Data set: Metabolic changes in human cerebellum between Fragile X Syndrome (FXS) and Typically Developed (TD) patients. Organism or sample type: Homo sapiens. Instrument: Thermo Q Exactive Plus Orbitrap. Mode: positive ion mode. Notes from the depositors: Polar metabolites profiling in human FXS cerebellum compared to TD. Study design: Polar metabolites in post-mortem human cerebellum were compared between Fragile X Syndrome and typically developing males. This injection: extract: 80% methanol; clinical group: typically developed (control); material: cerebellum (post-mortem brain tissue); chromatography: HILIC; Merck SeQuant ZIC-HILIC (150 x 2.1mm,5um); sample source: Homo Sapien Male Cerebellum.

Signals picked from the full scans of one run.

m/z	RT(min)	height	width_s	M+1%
220.082	8.35	2.2e5	13	-
304.161	8.35	1.5e5	12	-
189.123	8.35	1.2e5	12	-
398.033	8.35	1.1e5	13	-
315.203	8.35	1.1e5	14	-
276.167	8.35	9.0e4	12	-
105.045	8.35	6.5e4	22	-
383.217	8.35	6.1e4	20	-
288.155	8.38	1.4e5	12	-
455.253	8.38	1.3e5	9	-
469.277	8.38	9.5e4	12	-
332.145	8.38	7.3e4	16	-
263.994	8.38	7.1e4	16	-
335.049	8.38	6.0e4	9	-
402.234	8.38	4.7e4	9	-
112.095	8.38	4.7e4	12	-
158.118	8.38	4.3e4	14	-
142.134	8.38	3.9e4	9	-
87.056	8.40	2.8e5	17	-
148.004	8.40	2.5e5	19	-
186.017	8.40	1.6e5	16	-
230.007	8.40	1.4e5	19	-
311.124	8.40	1.1e5	16	-
387.198	8.40	1.0e5	12	-
341.218	8.40	9.3e4	13	-
313.995	8.40	7.7e4	12	-
251.069	8.40	7.0e4	12	-
359.203	8.40	6.7e4	17	-
188.013	8.40	5.4e4	12	-
340.267	8.40	5.0e4	22	-
187.030	8.40	4.5e4	7	-
258.145	8.43	1.2e5	13	-
277.103	8.43	7.7e4	12	-
285.060	8.43	7.1e4	20	-
404.225	8.43	6.2e4	17	-
274.274	8.43	5.7e4	29	-
346.208	8.43	5.4e4	9	-
288.120	8.43	5.0e4	13	-
175.131	8.43	3.5e4	12	-
155.043	8.45	3.4e5	12	-
201.160	8.45	2.0e5	9	-
169.986	8.45	1.7e5	13	-
329.193	8.45	1.6e5	13	-
301.187	8.45	9.0e4	19	-
171.017	8.45	7.0e4	9	-
133.058	8.45	5.5e4	14	-
429.278	8.45	5.0e4	20	-
285.156	8.45	4.9e4	16	-
107.071	8.45	4.3e4	13	-
137.046	8.48	1.8e5	40	-
177.025	8.48	9.8e4	10	-
269.085	8.48	9.0e4	25	-
191.040	8.48	5.6e4	13	-
360.150	8.48	4.9e4	9	-
99.056	8.48	4.3e4	17	-
208.170	8.48	3.9e4	7	-
610.183	8.48	3.4e4	7	-
133.076	8.50	2.7e5	36	-
365.105	8.50	2.4e5	23	-
115.964	8.50	2.4e5	43	-
74.099	8.50	1.6e5	7	-
164.067	8.50	9.2e4	30	-
576.193	8.50	8.8e4	10	-
436.342	8.50	6.2e4	17	-
260.000	8.50	4.0e4	10	-
88.079	8.50	3.4e4	7	-
160.984	8.52	8.0e4	29	-
284.080	8.52	6.7e4	17	-
116.962	8.52	4.4e4	10	-
200.013	8.52	3.6e4	10	-
364.873	8.55	1.9e5	20	80
163.071	8.55	1.1e5	16	-
666.131	8.55	7.3e4	12	-
276.155	8.55	7.2e4	15	-
708.512	8.55	5.2e4	15	-
560.470	8.55	5.2e4	23	-
169.097	8.55	3.0e4	12	-
361.183	8.57	2.2e5	15	-
252.048	8.57	1.2e5	19	-
546.806	8.57	1.1e5	20	-
298.956	8.57	1.0e5	17	-
946.480	8.57	7.5e4	7	-
234.035	8.57	6.6e4	6	-
365.541	8.57	6.2e4	13	-
104.058	8.57	5.5e4	6	-
802.913	8.57	5.0e4	9	-
145.061	8.57	2.9e4	9	-
228.027	8.60	2.5e5	13	-
104.075	8.60	2.4e5	12	-
168.044	8.60	1.4e5	10	-
150.014	8.60	9.4e4	7	-
104.065	8.60	9.3e4	12	-
104.036	8.60	5.9e4	6	-
86.063	8.60	5.8e4	12	-
80.050	8.62	2.8e5	17	-
104.067	8.62	2.7e5	12	-
202.071	8.62	2.2e5	13	-
104.074	8.62	2.2e5	10	-
331.197	8.62	2.0e5	12	-
140.986	8.62	1.6e5	45	-
372.224	8.62	1.1e5	12	-
79.042	8.62	1.0e5	16	-
104.083	8.62	8.6e4	9	-
127.087	8.62	8.6e4	29	-
82.066	8.62	8.4e4	17	-
267.012	8.62	6.6e4	9	-
266.123	8.62	6.4e4	12	-
181.014	8.62	5.0e4	17	-
182.165	8.62	4.9e4	20	-
104.078	8.62	4.2e4	9	-
153.091	8.62	3.9e4	16	-
161.096	8.62	3.9e4	13	-
431.236	8.64	2.7e5	13	-
227.114	8.64	2.7e5	10	-
381.079	8.64	1.7e5	22	-
263.074	8.64	1.4e5	13	-
568.184	8.64	9.6e4	14	-
346.208	8.64	9.5e4	10	-
380.095	8.64	8.3e4	15	-
364.121	8.64	8.1e4	20	-
202.996	8.64	7.8e4	10	-
213.094	8.64	7.8e4	48	-
172.170	8.64	6.5e4	17	-
237.002	8.64	6.3e4	7	-
124.087	8.64	5.8e4	30	-
161.111	8.64	5.6e4	26	-
328.150	8.64	5.3e4	15	-
228.038	8.67	2.4e5	9	-
212.064	8.67	2.1e5	10	-
205.118	8.67	1.7e5	12	-
373.015	8.67	1.3e5	11	-
192.024	8.67	1.2e5	10	-
214.099	8.67	1.2e5	17	-
212.104	8.67	1.2e5	12	-
432.220	8.67	1.0e5	14	-
279.048	8.67	9.2e4	10	-
170.022	8.67	8.7e4	14	-
547.307	8.67	8.0e4	22	-
179.049	8.67	7.9e4	11	-
348.044	8.67	6.0e4	9	-
684.202	8.67	5.9e4	32	-
303.178	8.67	5.2e4	11	-
190.082	8.69	3.5e5	13	-
333.169	8.69	2.6e5	13	-
175.071	8.69	2.3e5	12	-
89.108	8.69	1.9e5	66	-
309.023	8.69	1.8e5	10	-
216.008	8.69	1.6e5	12	-
150.076	8.69	1.4e5	11	-
260.027	8.69	1.1e5	11	-
212.106	8.69	1.1e5	23	-
172.986	8.69	1.0e5	13	-
523.147	8.69	9.7e4	9	-
342.140	8.69	9.1e4	21	-
519.179	8.69	8.2e4	9	-
449.132	8.69	7.2e4	9	-
178.123	8.69	7.1e4	40	-
145.097	8.69	6.0e4	25	-
255.155	8.69	6.0e4	25	-
252.144	8.69	5.6e4	14	-
157.134	8.69	5.2e4	29	-
206.991	8.69	5.2e4	9	-
297.108	8.72	3.3e5	13	-
427.151	8.72	2.7e5	13	-
252.108	8.72	2.5e5	9	-
453.101	8.72	2.4e5	9	-
353.029	8.72	2.1e5	13	-
148.051	8.72	2.0e5	13	-
279.012	8.72	1.6e5	7	-
195.003	8.72	1.5e5	9	-
173.021	8.72	1.3e5	9	-
173.056	8.72	1.2e5	13	-
212.085	8.72	1.1e5	23	-
365.701	8.72	9.0e4	10	-
256.017	8.72	8.7e4	10	-
421.031	8.72	8.7e4	9	-
275.171	8.72	7.3e4	10	-
215.158	8.72	7.1e4	29	-
309.138	8.72	7.0e4	16	-
311.018	8.72	6.7e4	9	-
319.090	8.72	6.0e4	10	-
276.001	8.72	5.9e4	9	-
403.132	8.72	5.5e4	9	-
210.197	8.72	5.5e4	16	-
130.045	8.74	2.0e5	11	-
130.061	8.74	1.9e5	11	-
419.036	8.74	1.8e5	10	-
85.029	8.74	1.7e5	14	-
184.058	8.74	1.6e5	13	-
247.002	8.74	1.6e5	10	-
441.018	8.74	9.4e4	7	-
130.057	8.74	8.3e4	10	-
99.092	8.74	7.6e4	13	-
359.192	8.74	6.4e4	11	-
358.208	8.74	6.3e4	11	-
421.111	8.76	3.5e5	10	-
131.034	8.76	2.8e5	13	-
130.055	8.76	2.2e5	11	-
201.017	8.76	1.9e5	10	-
186.124	8.76	1.0e5	40	-
